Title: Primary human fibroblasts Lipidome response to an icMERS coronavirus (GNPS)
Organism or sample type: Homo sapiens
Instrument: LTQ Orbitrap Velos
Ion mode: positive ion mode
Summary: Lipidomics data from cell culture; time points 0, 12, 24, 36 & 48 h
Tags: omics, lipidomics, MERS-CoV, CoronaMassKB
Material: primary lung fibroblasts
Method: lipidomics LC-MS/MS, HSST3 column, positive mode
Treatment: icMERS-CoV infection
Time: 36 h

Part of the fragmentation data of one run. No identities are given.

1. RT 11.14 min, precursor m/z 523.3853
132.0443 100
505.2926 56
465.2135 19
463.2871 17
506.2752 15
436.3975 12
392.3468 12
491.4637 11
435.3027 6
507.1914 5
487.5094 5
393.3375 4
385.4191 4
515.0258 4
449.2555 4
297.1813 4
394.1836 4
479.2028 4

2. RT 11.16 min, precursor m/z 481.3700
394.2736 100
393.2730 90
392.3206 20
463.3376 11
421.2860 7
424.2355 5
425.3480 4
449.3100 4
464.3643 4
345.3217 2
407.3548 2
209.1184 2
445.2496 2
249.2574 2
363.1274 2
293.1929 2
435.3929 1
349.3209 1

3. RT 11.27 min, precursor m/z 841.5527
656.7645 100
824.7341 38
655.6624 24
823.1244 24
759.6694 15
806.7070 13
809.4449 12
669.2239 10
333.3493 10
823.9713 10
455.2761 10
781.9070 9
667.6345 9
721.5615 9
798.4119 9
467.4498 8
797.3737 7
805.4917 7

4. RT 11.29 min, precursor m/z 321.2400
251.1684 100
321.2430 24
303.3221 20
221.2132 17
263.2123 4
291.3211 3
245.2090 3
285.3254 2
265.1318 2
251.9634 2
279.2256 2
247.1343 2
261.2538 2
275.2626 2
293.3070 1
219.2489 1
289.3058 1
151.1092 1

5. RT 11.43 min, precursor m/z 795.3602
409.2341 100
777.6586 14
735.5348 8
763.4420 6
710.3263 4
609.0891 4
507.3347 4
569.1448 4
701.6411 4
731.4865 4
766.3860 4
529.6479 3
677.6838 3
750.8726 3
410.2420 3
665.4723 3
585.6653 3
677.0400 3

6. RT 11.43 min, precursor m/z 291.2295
221.1505 100
151.0724 15
291.2278 14
207.1364 4
149.0595 2
235.1324 2
234.1230 1
207.1128 1
123.1167 1

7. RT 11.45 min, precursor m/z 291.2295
221.1597 100
273.2568 16
221.8770 12
207.1801 4
235.1620 3
272.2741 2
190.2207 1
274.2646 1
149.0437 1
234.2312 1
263.2423 1
169.1966 1
233.2466 1
231.2412 1
123.0932 1
217.2387 1

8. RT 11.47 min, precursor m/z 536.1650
299.0612 100
281.0506 62
149.0445 53
415.0357 47
344.9757 22
359.0278 16
167.0551 16
221.0837 12
223.0630 11
341.0172 9
239.0941 7
326.9644 6
468.1615 5
144.1380 4
411.0957 4
225.0422 4
147.0653 3
503.1060 3

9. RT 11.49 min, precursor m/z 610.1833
355.0690 100
285.0090 28
221.0836 25
299.0611 21
239.0942 17
149.0445 16
281.0505 12
400.9837 11
415.0355 9
418.9943 7
167.0551 4
344.9758 4
266.9984 4
225.0425 3
321.1461 2
489.0547 2
373.0791 2
326.9651 1

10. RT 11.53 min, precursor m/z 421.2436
319.2077 100
376.2928 25
337.1809 15
375.2998 8
403.3038 7
320.2658 2
361.3365 1
404.3115 1
389.3000 1
393.2108 1
363.3123 1
235.1015 1

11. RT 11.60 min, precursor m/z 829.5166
813.0538 100
821.1193 88
811.6115 80
742.7167 72
797.6329 34
644.7318 28
680.2106 25
547.6066 23
821.7976 22
716.6138 21
741.7317 21
785.8209 20
571.4551 16
770.4833 15
801.4352 15
771.5079 15
227.1489 14
639.6018 14

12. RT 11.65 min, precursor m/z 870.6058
861.6678 100
803.5751 86
852.7609 62
805.7970 54
783.6879 48
685.7184 40
835.6569 35
412.0715 33
321.3100 33
840.5100 32
817.6710 30
821.4750 25
750.5619 24
810.3741 23
391.2185 21
853.9362 21
543.1267 21
838.5945 20

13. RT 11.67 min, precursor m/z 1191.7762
1044.8041 100
1024.7976 88
1128.8346 70
727.4423 69
1075.4839 56
1173.9115 51
885.4589 50
1063.8422 46
907.7186 43
1174.7439 43
973.9917 38
647.3645 38
1086.6580 36
1001.7172 35
787.6421 35
1170.0137 33
1018.7548 33
889.7278 31

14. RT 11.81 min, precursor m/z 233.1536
215.1006 100
205.1304 47
191.1381 40
149.0953 33
177.1789 26
163.1740 18
135.0613 13
187.0925 13
173.2123 10
123.0203 8
175.1598 7
159.1226 6
189.1589 6
151.1633 5
111.0499 5
145.0809 4
203.1890 4
125.0692 2

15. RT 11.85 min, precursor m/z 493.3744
392.2935 100
102.1318 67
476.3506 25
475.2361 22
435.3703 11
374.2982 8
417.1276 8
433.3438 7
448.3991 6
437.3406 4
381.3828 3
461.3975 3
373.2704 3
457.1718 3
325.2138 2
449.3738 2
419.3484 2
380.4157 2

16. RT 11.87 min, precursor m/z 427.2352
341.0652 100
359.0755 84
193.0491 79
140.1068 59
217.0854 51
149.0231 41
261.1118 16
427.2343 15
111.0439 12
129.0544 12
203.1272 9
199.0748 8
101.0596 6
185.1167 5
139.1117 5
123.0411 4
149.0585 4
119.0487 3

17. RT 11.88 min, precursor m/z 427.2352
341.0955 100
269.2103 90
409.3084 52
315.2847 44
410.3322 33
185.0991 22
287.2821 15
129.0093 13
367.2514 12
369.3279 11
391.3226 11
193.0621 10
297.3495 10
140.1021 9
353.2615 9
342.2366 9
395.2847 9
255.2757 6

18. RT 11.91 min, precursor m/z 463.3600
446.3041 100
445.4437 77
376.3598 69
405.3612 24
403.3577 16
407.2074 12
431.4117 12
390.3856 11
444.7471 10
417.4037 10
375.3883 8
362.4302 8
454.8979 7
401.3677 7
428.4411 7
427.4702 6
377.1542 6
447.4430 6

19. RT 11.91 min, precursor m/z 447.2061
447.2045 100
353.1868 56
391.1420 26
165.0308 12
297.1245 8
241.0617 5
335.0805 1
161.0718 1
95.0255 1
147.1170 1

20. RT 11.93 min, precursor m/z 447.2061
391.2064 100
353.2311 59
431.1250 28
429.2117 20
430.3578 7
335.1565 3
389.4005 3
307.2127 3
403.3430 3
297.2163 3
289.2663 3
387.3043 2
415.0962 2
411.2969 2
354.0816 2
329.2246 2
359.3592 2
343.2805 2

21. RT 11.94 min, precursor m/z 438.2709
338.2317 100
393.2565 46
298.2003 37
309.1992 25
375.2470 22
308.1960 11
392.2539 6
96.0810 4
374.2421 3
291.1920 2
382.2592 2

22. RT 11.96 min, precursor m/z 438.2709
421.3171 100
393.3277 32
338.3089 28
420.5159 8
298.2503 7
392.3240 4
419.4749 1
397.2134 1
394.1991 1

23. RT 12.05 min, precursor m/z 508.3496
491.3713 100
490.4556 20
223.2528 15
421.3932 7
448.2644 5
450.4476 5
492.2545 4
319.2722 3
476.4079 3
445.1628 2
489.6841 2
395.3672 2
283.1746 2
462.5390 2
473.3846 2
431.3059 2
449.2424 2
430.4126 2

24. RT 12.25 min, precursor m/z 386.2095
369.2770 100
368.3711 40
350.3918 13
351.2715 11
335.7356 8
326.2190 7
323.2898 6
341.3308 6
330.2280 4
244.2719 3
264.8737 3
250.1971 3
354.4007 3
233.1749 3
259.1558 3
339.2098 3
258.2363 3
249.1431 2

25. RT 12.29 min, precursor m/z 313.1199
295.2447 100
257.1110 82
277.3062 33
253.2386 27
271.1740 26
175.0511 15
83.0772 15
267.2751 14
285.2271 13
239.1173 12
205.0572 11
149.0615 9
281.2273 7
227.1519 7
191.1483 7
123.1568 6
296.2968 6
255.3155 5

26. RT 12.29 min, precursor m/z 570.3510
216.1225 100
570.3497 97
356.2299 92
123.1167 25
202.1069 6
176.0915 6
140.1069 5
258.1330 4
316.1983 4
159.0649 4
155.1302 4
382.2446 4
242.1382 4
298.2007 3
115.0389 3
416.2280 2
555.3289 2
438.3045 2

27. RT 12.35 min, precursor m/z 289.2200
271.2172 100
231.2015 15
227.2091 14
243.3029 12
167.1078 8
215.1920 6
106.0778 6
229.2155 5
261.2710 5
149.1277 5
253.2417 5
272.1342 4
233.2258 4
219.1880 4
247.2184 3
257.1721 3
175.1332 3
205.2102 2

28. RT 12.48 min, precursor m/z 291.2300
221.1505 100
291.2285 79
139.0724 18
151.0725 11
209.1505 11
149.0595 5
193.0492 4
273.1847 3
135.0802 2
249.1844 2
169.1219 2
123.1167 2
177.0908 2
109.1010 2
235.1323 2
191.1064 1
263.1996 1
165.0905 1

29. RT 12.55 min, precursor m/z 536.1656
299.0612 100
281.0506 64
149.0445 51
415.0356 47
344.9755 21
359.0278 16
167.0551 15
221.0836 11
223.0629 10
341.0171 9
239.0942 7
326.9649 5
225.0425 3
503.1058 3
147.0654 3
355.0683 2
297.0806 1
283.0298 1

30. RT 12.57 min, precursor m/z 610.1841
355.0691 100
285.0091 26
221.0837 23
299.0612 22
149.0445 16
239.0943 16
281.0506 12
400.9837 10
415.0356 10
418.9947 8
167.0550 5
344.9751 4
266.9982 4
225.0424 3
105.0697 3
489.0541 2
373.0803 2
359.0276 1

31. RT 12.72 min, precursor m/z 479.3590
392.3145 100
461.3099 16
421.3143 12
367.3243 9
462.3117 7
419.2487 6
366.3307 3
447.3848 3
391.3536 3
443.5137 2
341.3642 2
365.3658 2
420.2190 2
393.2156 2
417.4333 2
433.4456 1
324.3459 1
323.3379 1

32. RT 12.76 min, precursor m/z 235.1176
217.1593 100
165.0540 42
179.1143 25
151.0572 13
189.1960 13
193.1101 12
207.1526 11
118.1204 10
175.0896 9
149.0926 9
135.1398 9
161.2020 8
137.1588 7
177.1779 7
113.0459 6
123.1482 6
121.1306 5
111.1140 5

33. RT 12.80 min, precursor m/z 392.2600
308.1970 100
374.2429 54
307.1838 23
306.1808 8
290.1833 3
207.1123 2

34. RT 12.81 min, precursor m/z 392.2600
374.2646 100
308.2215 21
307.2262 14
306.2161 4
375.1061 3
289.2252 3
290.2166 3
392.2642 2
309.0975 1

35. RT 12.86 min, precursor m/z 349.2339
331.2792 100
199.1469 39
149.0002 22
313.2795 14
303.3151 14
233.1080 11
317.2788 11
291.2317 10
332.3300 9
123.1251 8
265.1964 8
289.2415 8
273.2075 7
191.0309 6
209.1990 6
307.2824 5
321.2556 5
261.2596 5

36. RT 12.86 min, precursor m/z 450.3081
392.2527 100
366.2375 56
308.1959 53
348.2276 43
374.2429 36
432.2796 21
394.0877 13
306.1813 11
260.9920 11
204.1376 8
324.1945 7
390.2359 7
239.1052 7
123.9752 7
133.8751 6
422.7468 6
253.7526 5
112.8742 5

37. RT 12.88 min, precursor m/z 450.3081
392.2892 100
432.3263 59
394.2231 29
433.2508 23
391.3629 12
418.2697 11
390.0888 10
348.1963 8
441.4990 8
409.3010 7
377.3116 6
393.2477 6
376.4414 6
408.3797 5
431.6923 5
414.4019 4
315.1580 4
404.3838 3

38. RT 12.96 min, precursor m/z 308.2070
290.3013 100
207.1218 94
224.2347 54
291.2301 34
252.2412 22
220.2802 10
225.2128 10
271.2213 9
208.1292 8
250.2199 7
276.3154 7
167.1233 7
262.2736 6
299.0791 6
232.2600 6
248.2611 6
273.2890 6
123.1223 6

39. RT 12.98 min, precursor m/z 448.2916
390.2928 100
430.3021 26
432.1648 13
393.1618 10
431.2463 10
392.2672 5
388.3031 3
402.3844 3
364.3137 3
413.3555 3
412.3828 3
385.2719 2
187.0310 2
346.2538 2
403.1937 2
439.6566 2
440.3473 2
204.1706 2

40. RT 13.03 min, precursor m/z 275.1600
257.1927 100
219.1847 29
233.1293 23
229.1970 23
247.1550 19
258.1380 19
201.2036 13
205.2440 11
217.2324 10
215.2274 8
153.1309 7
163.2102 7
107.1350 7
165.1526 7
149.1372 6
179.1719 5
243.1861 5
177.1465 5

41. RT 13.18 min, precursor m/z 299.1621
281.2075 100
177.0368 92
197.1500 29
271.1786 29
225.1811 24
253.2308 23
239.1772 20
241.2045 17
169.1246 16
282.1129 14
263.2684 14
149.0921 12
251.2116 10
267.2009 9
257.2655 9
199.1537 9
243.1195 8
217.1432 7

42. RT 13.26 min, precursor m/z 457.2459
439.3159 100
397.2650 49
440.4363 36
399.2831 24
383.2844 21
425.2896 17
401.2358 15
325.3577 14
412.7323 13
337.2487 12
355.3273 11
411.2545 11
429.3552 10
295.1627 10
421.3871 9
369.2972 9
427.0614 9
413.4572 9

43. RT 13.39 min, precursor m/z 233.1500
215.1369 100
177.0515 83
135.1162 74
163.0902 64
149.1589 58
205.2196 54
191.2468 46
189.2223 21
123.1226 12
216.0084 9
121.1082 7
109.0965 5
163.8464 4
205.9551 4
167.1858 3
173.1122 3
203.1261 2
191.9588 2

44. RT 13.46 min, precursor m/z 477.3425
390.3092 100
468.8163 58
459.4373 23
469.4283 16
460.4109 14
419.4242 7
417.4145 5
445.3873 3
365.3683 3
389.3372 3
421.2763 3
441.3173 3
376.3409 2
403.3504 2
345.3520 2
391.1986 2
418.4186 2
392.3995 2

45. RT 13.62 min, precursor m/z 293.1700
275.2342 100
109.0925 50
127.0541 47
237.1943 45
149.1666 42
235.2684 19
233.2199 17
247.2679 15
257.2191 14
251.3172 12
223.2484 11
249.2310 9
165.1808 9
167.1993 8
219.2527 8
265.3346 7
205.1901 7
171.1693 6

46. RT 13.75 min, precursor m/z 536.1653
299.0609 100
281.0504 59
149.0444 54
415.0352 39
344.9751 24
167.0550 16
359.0275 15
221.0835 11
223.0629 10
341.0169 8
239.0940 6
326.9647 5
225.0421 4
147.0652 4
355.0690 3
423.3244 1
297.0812 1
503.1018 1

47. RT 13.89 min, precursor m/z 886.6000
133.0855 100
277.2155 43
233.1890 42
278.2186 40
234.1925 29
134.0888 24
121.0644 21
177.1115 17
147.0800 16
90.0629 14
165.0906 14
279.2219 14
131.0699 12
227.1994 11
235.1959 9
148.0830 7
166.0941 7
149.0956 6

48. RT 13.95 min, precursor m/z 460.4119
348.3201 100
321.3008 31
140.1325 8
347.3481 8
349.0137 6
404.2703 5
442.4131 3
443.3761 3
209.2175 1
425.2874 1
403.2979 1

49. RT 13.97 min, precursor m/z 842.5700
133.0857 100
277.2158 41
278.2188 39
233.1893 38
234.1926 25
134.0890 25
121.0645 19
177.1116 18
279.2220 17
227.1997 15
165.0905 15
147.0800 14
131.0699 12
90.0629 11
235.1961 7
148.0833 7
166.0941 7
178.1150 7

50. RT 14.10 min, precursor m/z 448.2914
140.1430 100
390.2375 25
336.2869 17
306.1800 13
309.2747 12
420.3805 10
97.0650 7
207.1006 7
364.2600 6
332.0790 5
177.0892 5
180.7984 5
344.6684 4
206.7886 4
129.0729 4

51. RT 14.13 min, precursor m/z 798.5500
133.0856 100
233.1893 70
234.1927 57
121.0645 44
277.2158 43
278.2189 39
147.0801 33
227.1998 28
134.0889 26
165.0906 21
235.1958 20
90.0630 18
279.2223 17
122.0680 14
148.0834 14
149.0954 14
177.1118 12
131.0698 10

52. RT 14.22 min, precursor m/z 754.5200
133.0858 100
277.2161 43
278.2191 42
233.1896 36
234.1929 31
134.0891 27
279.2223 21
177.1117 20
121.0647 19
227.2001 18
165.0907 17
147.0802 14
235.1961 11
90.0631 11
131.0701 10
166.0942 9
178.1153 7
122.0680 7

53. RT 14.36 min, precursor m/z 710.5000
133.0855 100
277.2157 43
278.2187 42
233.1888 31
234.1923 30
134.0889 26
279.2213 23
177.1114 20
121.0644 17
165.0900 16
90.0630 15
147.0800 12
235.1955 11
131.0695 8
166.0935 8
178.1147 8
122.0678 6
135.0885 5

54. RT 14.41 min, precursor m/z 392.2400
307.2355 100
308.2170 94
374.3119 35
306.2505 29
309.1965 13
363.2931 5
364.3170 5
224.2046 4
290.2199 4
289.2122 3
223.0607 2
170.1793 2
373.3429 2
225.1125 1

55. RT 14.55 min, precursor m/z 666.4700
133.0856 100
564.3715 44
278.2186 43
582.3818 41
277.2155 40
134.0890 28
233.1891 24
279.2220 23
234.1926 22
177.1113 20
165.0906 17
121.0644 16
90.0629 15
498.3254 12
166.0939 12
480.3143 12
147.0798 10
135.0899 9

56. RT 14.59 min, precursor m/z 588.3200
571.2943 100
135.0801 35
136.0835 19
286.1512 15
326.1821 15
327.1854 11
285.1478 9
287.1539 8
325.1790 7
133.0646 6
421.2271 6
420.2242 4
173.0955 3
137.0865 3
134.0679 3
174.0987 3
148.0246 2
570.2936 2

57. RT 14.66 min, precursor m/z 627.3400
489.3173 100
371.1557 2
148.9810 2
341.2483 2
302.9675 2
172.0377 2
304.9345 2
329.3635 2
335.9448 2
227.1554 2
450.2240 2
398.9567 2
462.1772 2
129.0663 1
116.0918 1
417.4078 1
121.8614 1
161.1174 1

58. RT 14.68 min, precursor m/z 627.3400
489.3752 100
609.4637 17
610.3361 14
341.3859 13
569.3593 9
618.3839 8
515.4213 7
595.5009 6
567.5079 6
608.8569 5
542.2291 5
533.3566 4
541.4528 4
439.3338 4
255.1303 4
591.5545 4
583.5520 3
309.2206 3

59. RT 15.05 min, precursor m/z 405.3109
170.1269 100
169.1540 25
387.3427 12
155.1101 5
170.8983 5
279.1734 3
330.3085 3
348.2807 2
388.3779 2
306.3120 2
151.0169 2
303.2602 1
292.2403 1
386.3680 1
369.3581 1
349.3200 1
331.3289 1

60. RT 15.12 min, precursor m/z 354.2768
336.3280 100
88.0868 75
337.2454 48
267.1876 17
318.3350 16
296.2823 14
175.2057 14
298.1891 11
294.2635 10
335.6973 8
319.3604 8
308.3574 7
295.2266 7
312.3144 7
233.2054 7
322.3529 6
309.2633 6
266.3031 6
